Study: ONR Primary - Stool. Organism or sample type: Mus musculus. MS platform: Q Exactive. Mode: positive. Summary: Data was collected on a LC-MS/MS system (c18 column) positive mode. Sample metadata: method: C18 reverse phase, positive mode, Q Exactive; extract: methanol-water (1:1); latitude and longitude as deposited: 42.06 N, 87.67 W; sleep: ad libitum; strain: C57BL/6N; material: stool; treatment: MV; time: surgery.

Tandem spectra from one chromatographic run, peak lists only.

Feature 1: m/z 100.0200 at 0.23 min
"m/z","norm. int."
"58.9981","85"
"59.9408","3"
"59.9989","4"
"77.0084","71"
"78.0092","4"
"82.0138","100"
"83.0143","4"
"95.0188","13"

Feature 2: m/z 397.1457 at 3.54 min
"m/z","norm. int."
"67.0544","52"
"81.0699","54"
"84.0808","62"
"93.0699","68"
"137.0597","78"
"293.1344","87"
"315.1935","58"
"353.1592","63"
"379.1728","64"
"397.1399","100"

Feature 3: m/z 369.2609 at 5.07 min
"m/z","norm. int."
"67.0544","8"
"69.0701","9"
"81.0701","10"
"85.0282","12"
"93.0700","8"
"95.0853","9"
"105.0697","10"
"121.1010","9"
"147.1164","7"
"369.2602","100"

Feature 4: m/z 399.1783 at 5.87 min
"m/z","norm. int."
"57.0704","7"
"64.9974","7"
"95.0855","8"
"107.0855","11"
"133.0603","7"
"168.1254","8"
"217.9111","7"
"354.8017","9"
"371.0485","7"
"399.1771","100"

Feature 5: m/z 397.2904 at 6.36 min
"m/z","norm. int."
"85.0287","47"
"296.8388","7"
"379.3116","12"
"397.2946","100"

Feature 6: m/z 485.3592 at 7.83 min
"m/z","norm. int."
"66.0280","2"
"152.8664","2"
"236.8248","3"
"349.2113","14"
"485.3592","100"

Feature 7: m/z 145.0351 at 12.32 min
"m/z","norm. int."
"62.9294","7"
"84.9597","22"
"97.0076","8"
"102.9701","4"
"103.9551","3"
"104.0086","3"
"121.9661","30"
"122.0191","100"
"126.9555","3"
